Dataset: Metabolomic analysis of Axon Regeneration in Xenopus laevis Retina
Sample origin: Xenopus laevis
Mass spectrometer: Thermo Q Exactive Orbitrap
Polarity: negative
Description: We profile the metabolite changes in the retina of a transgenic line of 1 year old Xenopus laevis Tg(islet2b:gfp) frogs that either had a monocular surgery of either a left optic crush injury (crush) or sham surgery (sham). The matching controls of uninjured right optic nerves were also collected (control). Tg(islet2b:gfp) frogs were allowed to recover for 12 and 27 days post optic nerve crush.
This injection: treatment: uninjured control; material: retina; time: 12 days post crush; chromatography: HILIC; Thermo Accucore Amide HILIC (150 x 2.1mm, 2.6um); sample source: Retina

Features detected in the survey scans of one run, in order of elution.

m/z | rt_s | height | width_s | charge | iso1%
312.731 | 148 | 1.3e4 | 4 | - | -
248.802 | 148 | 1.3e4 | 10 | - | -
146.907 | 148 | 1.1e4 | 7 | - | -
273.827 | 148 | 1.1e4 | 13 | - | -
387.078 | 148 | 1.0e4 | 6 | - | -
382.164 | 148 | 9.0e3 | 4 | - | -
199.809 | 148 | 8.0e3 | 13 | - | -
219.090 | 148 | 7.9e3 | 10 | - | -
387.026 | 148 | 7.8e3 | 4 | - | -
162.835 | 148 | 7.8e3 | 5 | - | -
197.801 | 148 | 7.5e3 | 15 | - | -
595.326 | 148 | 6.0e3 | 7 | - | -
194.924 | 148 | 5.9e3 | 17 | - | -
100.903 | 148 | 5.8e3 | 8 | - | -
148.906 | 148 | 5.8e3 | 15 | - | -
110.975 | 148 | 5.5e3 | 14 | - | -
123.910 | 148 | 5.3e3 | 13 | - | -
789.424 | 148 | 5.2e3 | 21 | - | -
323.014 | 148 | 5.0e3 | 19 | - | -
189.057 | 148 | 4.8e3 | 13 | - | -
265.851 | 148 | 4.7e3 | 17 | - | -
789.442 | 148 | 4.6e3 | 20 | - | -
288.088 | 148 | 4.4e3 | 18 | - | -
297.153 | 148 | 4.3e3 | 20 | - | -
172.066 | 148 | 4.2e3 | 16 | - | -
228.798 | 148 | 4.1e3 | 12 | - | -
154.923 | 148 | 4.0e3 | 31 | - | -
286.741 | 148 | 3.7e3 | 8 | - | -
82.971 | 149 | 7.2e4 | 8 | - | -
172.093 | 149 | 7.6e3 | 14 | - | -
835.512 | 149 | 5.2e3 | 21 | - | -
145.050 | 149 | 4.9e3 | 22 | - | -
87.715 | 149 | 4.6e3 | 8 | - | -
212.834 | 149 | 4.3e3 | 8 | - | -
87.716 | 150 | 3.7e3 | 13 | - | -
128.959 | 151 | 3.8e4 | 8 | - | -
316.948 | 151 | 2.1e4 | 6 | - | -
196.947 | 151 | 1.0e4 | 15 | - | -
170.943 | 151 | 7.4e3 | 18 | - | -
121.943 | 151 | 5.3e3 | 9 | - | -
433.236 | 151 | 4.3e3 | 12 | - | -
87.718 | 151 | 3.9e3 | 22 | - | -
107.993 | 152 | 4.8e4 | 21 | - | -
84.950 | 152 | 4.5e4 | 14 | - | -
102.956 | 152 | 7.9e3 | 8 | - | -
172.095 | 152 | 4.5e3 | 27 | - | -
214.880 | 154 | 6.6e4 | 5 | - | -
159.869 | 154 | 5.4e4 | 9 | - | -
178.880 | 154 | 5.0e4 | 6 | - | -
125.899 | 154 | 4.7e4 | 8 | - | -
189.931 | 154 | 3.5e4 | 8 | - | -
191.855 | 154 | 3.4e4 | 8 | - | -
168.989 | 154 | 3.3e4 | 76 | - | -
125.898 | 154 | 2.8e4 | 8 | - | -
182.896 | 154 | 2.3e4 | 9 | - | -
185.865 | 154 | 2.2e4 | 13 | - | -
216.877 | 154 | 2.1e4 | 13 | - | -
259.001 | 154 | 1.9e4 | 69 | - | -
203.819 | 154 | 1.9e4 | 5 | - | -
138.005 | 154 | 1.9e4 | 8 | - | -
262.976 | 154 | 1.9e4 | 77 | - | -
159.878 | 154 | 1.4e4 | 7 | - | -
132.870 | 154 | 1.2e4 | 4 | - | -
141.867 | 154 | 1.2e4 | 8 | - | -
188.933 | 154 | 1.1e4 | 17 | - | -
226.801 | 154 | 1.1e4 | 5 | - | -
287.078 | 154 | 1.1e4 | 14 | - | -
258.916 | 154 | 1.0e4 | 15 | - | -
275.824 | 154 | 9.6e3 | 20 | - | -
318.087 | 154 | 8.5e3 | 28 | - | -
392.193 | 154 | 8.2e3 | 8 | - | -
197.963 | 154 | 7.7e3 | 12 | - | -
209.004 | 154 | 7.2e3 | 43 | - | -
248.887 | 154 | 7.0e3 | 4 | - | -
131.034 | 154 | 6.9e3 | 5 | - | -
156.996 | 154 | 6.2e3 | 5 | - | -
128.877 | 154 | 6.1e3 | 10 | - | -
87.717 | 154 | 5.8e3 | 5 | - | -
172.027 | 154 | 5.3e3 | 10 | - | -
209.061 | 154 | 5.0e3 | 14 | - | -
286.089 | 154 | 5.0e3 | 4 | - | -
104.953 | 154 | 4.8e3 | 9 | - | -
423.207 | 154 | 4.2e3 | 10 | - | -
301.100 | 154 | 4.2e3 | 14 | - | -
344.979 | 155 | 3.3e4 | 79 | - | -
194.988 | 155 | 3.3e4 | 9 | - | -
178.977 | 155 | 3.2e4 | 45 | - | -
258.985 | 155 | 1.6e4 | 76 | - | -
308.998 | 155 | 5.2e3 | 10 | - | -
224.982 | 155 | 4.7e3 | 52 | - | -
208.987 | 156 | 9.3e3 | 66 | - | -
195.816 | 156 | 5.0e3 | 13 | - | -
180.972 | 157 | 7.3e4 | 4 | - | -
138.859 | 157 | 6.7e4 | 4 | - | -
173.084 | 157 | 6.6e4 | 8 | 1 | 11
180.899 | 157 | 6.5e4 | 3 | - | -
257.819 | 157 | 6.4e4 | 5 | - | -
128.959 | 157 | 6.0e4 | 4 | - | -
255.822 | 157 | 5.9e4 | 8 | - | -
218.817 | 157 | 5.5e4 | 9 | - | -
